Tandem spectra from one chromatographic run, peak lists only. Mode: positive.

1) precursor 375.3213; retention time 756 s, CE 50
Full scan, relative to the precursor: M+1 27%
77.9172, 940 / 82.0422, 999 / 103.9012, 865 / 242.1163, 928 / 299.3358, 906

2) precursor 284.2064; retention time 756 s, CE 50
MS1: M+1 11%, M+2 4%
67.8237, 819 / 85.3718, 999 / 89.0602, 856 / 119.1684, 902 / 179.9783, 831

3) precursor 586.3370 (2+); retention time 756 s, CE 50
205.7037, 811 / 443.4649, 881 / 615.1520, 905 / 965.3589, 999 / 1079.5754, 867 / 1132.9893, 914

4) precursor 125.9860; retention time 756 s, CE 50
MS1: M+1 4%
49.1188, 558 / 51.8440, 555 / 57.0183, 480 / 69.7956, 554 / 96.4806, 468 / 104.6228, 517 / 108.0444, 999 / 109.6671, 446

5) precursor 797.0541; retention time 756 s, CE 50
797.2026, 876 / 1372.2679, 826 / 4322.3218, 873 / 5951.3662, 999

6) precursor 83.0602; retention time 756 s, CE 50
42.0338, 999 / 83.0603, 312

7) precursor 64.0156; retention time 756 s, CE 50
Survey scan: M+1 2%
40.2468, 818 / 46.7498, 750 / 58.2958, 999

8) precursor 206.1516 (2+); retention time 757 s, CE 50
58.0652, 456 / 62.6031, 312 / 84.0809, 593 / 116.0533, 341 / 206.1522, 999 / 244.1972, 293 / 318.5866, 281

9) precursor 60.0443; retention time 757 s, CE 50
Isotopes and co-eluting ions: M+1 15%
42.0337, 22 / 43.0178, 377 / 60.0443, 999

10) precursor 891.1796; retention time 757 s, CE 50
614.0702, 999

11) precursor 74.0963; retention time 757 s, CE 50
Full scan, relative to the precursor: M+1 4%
46.0651, 104 / 74.0964, 999

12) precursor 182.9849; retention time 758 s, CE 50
43.3852, 832 / 59.0148, 948 / 73.0844, 917 / 127.4645, 882 / 143.1668, 999 / 169.3943, 924

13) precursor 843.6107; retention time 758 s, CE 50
518.7740, 999

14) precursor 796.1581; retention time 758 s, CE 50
94.9152, 548 / 110.0713, 999 / 302.6719, 569 / 690.1156, 544

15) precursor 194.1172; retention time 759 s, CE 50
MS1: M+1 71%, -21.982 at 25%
46.9875, 82 / 58.0652, 371 / 107.0493, 296 / 135.0441, 999 / 194.1179, 564

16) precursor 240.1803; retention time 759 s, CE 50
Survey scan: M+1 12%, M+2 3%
70.2623, 999 / 109.7135, 818 / 156.2652, 877 / 160.1986, 813

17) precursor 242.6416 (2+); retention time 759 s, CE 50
58.0652, 584 / 62.5022, 485 / 63.8411, 493 / 84.0807, 999 / 198.0549, 536

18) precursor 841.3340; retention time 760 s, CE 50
403.8200, 999

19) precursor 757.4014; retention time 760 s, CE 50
452.7211, 999

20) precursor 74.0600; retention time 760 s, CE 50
46.0651, 999 / 74.0604, 79

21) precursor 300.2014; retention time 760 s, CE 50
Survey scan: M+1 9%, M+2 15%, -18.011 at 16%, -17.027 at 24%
53.7582, 835 / 78.3508, 776 / 87.8222, 885 / 89.0597, 999 / 90.7999, 957 / 92.9224, 759 / 168.1581, 810

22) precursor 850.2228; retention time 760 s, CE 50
120.0810, 829 / 129.1022, 999 / 356.1419, 929 / 449.6721, 902

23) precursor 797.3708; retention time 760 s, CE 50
407.3226, 806 / 421.1419, 830 / 523.3495, 931 / 536.2953, 999 / 560.4935, 922 / 620.5717, 774 / 645.8623, 979 / 695.9734, 833

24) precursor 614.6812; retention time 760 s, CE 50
72.0807, 604 / 77.0910, 535 / 125.0294, 657 / 129.1020, 999 / 142.9238, 558 / 239.7303, 602 / 464.2607, 645

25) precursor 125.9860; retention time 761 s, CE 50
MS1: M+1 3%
52.9628, 454 / 84.9598, 999 / 108.0445, 634

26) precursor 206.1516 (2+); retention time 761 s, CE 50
54.0330, 255 / 58.0652, 295 / 62.8272, 226 / 78.7728, 208 / 84.0810, 358 / 87.7320, 214 / 103.0173, 210 / 116.0530, 367 / 167.7656, 245 / 202.3383, 235 / 206.1524, 999 / 232.1403, 223 / 245.9794, 292 / 275.2361, 217 / 367.9525, 254

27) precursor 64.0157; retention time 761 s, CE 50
43.2657, 999 / 47.9208, 948 / 53.0172, 990

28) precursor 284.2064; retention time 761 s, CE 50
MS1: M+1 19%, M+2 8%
50.8807, 780 / 61.3604, 811 / 73.0113, 779 / 78.1391, 800 / 83.5003, 914 / 89.0597, 887 / 104.6434, 999 / 116.2137, 923 / 132.5473, 945

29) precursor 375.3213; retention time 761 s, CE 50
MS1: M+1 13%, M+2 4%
62.0468, 766 / 122.0074, 778 / 139.9278, 961 / 299.8325, 999

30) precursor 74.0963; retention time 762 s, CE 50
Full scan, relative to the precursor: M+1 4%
46.0651, 117 / 74.0964, 999

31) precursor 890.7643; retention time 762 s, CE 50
654.3637, 999 / 784.9344, 635

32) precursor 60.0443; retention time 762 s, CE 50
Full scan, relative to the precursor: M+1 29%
42.0337, 25 / 43.0178, 382 / 60.0444, 999

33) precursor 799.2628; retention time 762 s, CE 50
84.0808, 767 / 86.0965, 764 / 91.0005, 264 / 110.0714, 999 / 120.0806, 397 / 129.1024, 441 / 295.1161, 275 / 492.1005, 275

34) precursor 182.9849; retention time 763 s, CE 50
44.7409, 949 / 58.4107, 948 / 62.7122, 999

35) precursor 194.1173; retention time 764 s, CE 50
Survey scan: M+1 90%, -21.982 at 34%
58.0652, 338 / 107.0492, 213 / 135.0441, 999 / 194.1172, 486

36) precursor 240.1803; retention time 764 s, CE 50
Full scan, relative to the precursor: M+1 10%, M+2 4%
55.7029, 693 / 60.5932, 830 / 86.8962, 999 / 99.1393, 757 / 103.1527, 770 / 103.9867, 839 / 216.9754, 745 / 227.7204, 805

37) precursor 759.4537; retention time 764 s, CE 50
84.0807, 967 / 110.0714, 999 / 136.0345, 653 / 686.7627, 659

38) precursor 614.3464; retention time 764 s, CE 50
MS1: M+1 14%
84.0807, 999 / 136.8569, 643 / 363.8719, 638 / 570.0988, 669

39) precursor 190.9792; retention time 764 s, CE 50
44.5446, 682 / 48.3411, 882 / 55.9803, 894 / 75.1665, 999 / 129.1253, 791 / 133.5324, 705 / 146.7360, 692 / 151.9464, 717

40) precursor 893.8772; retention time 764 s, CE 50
110.0714, 999 / 120.0806, 369 / 286.9539, 156 / 510.8810, 176

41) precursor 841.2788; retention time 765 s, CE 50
654.3676, 999 / 734.8368, 803 / 767.4338, 860

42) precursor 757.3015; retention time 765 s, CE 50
753.6611, 999

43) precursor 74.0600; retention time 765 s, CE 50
46.0651, 999 / 74.0602, 67

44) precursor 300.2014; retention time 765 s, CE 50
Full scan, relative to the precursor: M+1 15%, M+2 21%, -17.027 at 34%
59.9086, 939 / 67.9749, 851 / 100.0868, 999 / 258.2124, 917

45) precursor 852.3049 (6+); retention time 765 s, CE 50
478.2641, 647 / 972.1678, 689 / 1123.7622, 999 / 3961.8452, 832

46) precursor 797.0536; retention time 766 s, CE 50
408.3450, 821 / 428.3436, 745 / 472.2723, 791 / 478.3914, 791 / 500.2794, 829 / 522.1569, 884 / 527.7911, 829 / 532.9834, 816 / 614.7686, 754 / 627.3909, 811 / 636.5555, 909 / 641.3354, 972 / 664.3497, 960 / 689.6425, 751 / 690.7358, 743 / 720.3505, 808 / 749.4435, 999 / 754.0509, 969

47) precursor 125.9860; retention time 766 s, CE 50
50.2719, 515 / 89.2682, 631 / 91.9681, 606 / 94.4322, 570 / 108.0443, 999

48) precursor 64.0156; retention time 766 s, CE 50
50.2570, 960 / 56.4667, 965 / 59.1373, 999

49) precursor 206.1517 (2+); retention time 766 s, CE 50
58.0653, 469 / 66.0478, 333 / 75.0805, 309 / 122.2370, 329 / 206.1523, 999 / 228.4284, 451

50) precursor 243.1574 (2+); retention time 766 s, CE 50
70.4247, 679 / 81.8195, 999 / 84.0444, 994 / 92.6601, 607 / 115.7395, 693 / 155.3005, 688

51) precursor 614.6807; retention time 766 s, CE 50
70.0652, 875 / 72.0809, 979 / 84.0808, 999 / 86.0961, 699 / 89.0593, 679 / 158.8649, 583 / 164.0389, 522

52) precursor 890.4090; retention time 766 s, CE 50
781.5156, 999

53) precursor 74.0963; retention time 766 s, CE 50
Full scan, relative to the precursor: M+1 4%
46.0651, 112 / 74.0964, 999

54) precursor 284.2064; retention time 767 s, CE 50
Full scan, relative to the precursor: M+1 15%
92.2363, 923 / 111.9267, 999

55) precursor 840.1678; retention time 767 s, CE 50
145.8392, 827 / 222.7740, 835 / 348.6815, 999 / 457.2202, 938

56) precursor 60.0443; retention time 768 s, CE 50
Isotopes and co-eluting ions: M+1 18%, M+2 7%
42.0337, 26 / 43.0178, 357 / 60.0443, 999

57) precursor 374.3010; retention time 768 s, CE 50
60.0350, 905 / 77.1861, 868 / 130.6729, 958 / 130.8272, 999

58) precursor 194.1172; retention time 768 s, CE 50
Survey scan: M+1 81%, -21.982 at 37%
58.0650, 198 / 107.0493, 218 / 135.0439, 999 / 194.1175, 551

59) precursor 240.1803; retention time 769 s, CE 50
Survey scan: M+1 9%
56.0686, 810 / 95.3124, 999 / 113.9403, 851

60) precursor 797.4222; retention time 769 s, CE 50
423.9355, 999

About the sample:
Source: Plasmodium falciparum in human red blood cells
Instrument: Thermo Orbitrap Exploris 240
Sample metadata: health: infected; material: red blood cells; time: 12 h; dose: 41 µM; strain: PfD7-GFP; chromatography: HILIC; Atlantis Premier BEH Z-HILIC (100 x 2.1mm, 1.7um)
Data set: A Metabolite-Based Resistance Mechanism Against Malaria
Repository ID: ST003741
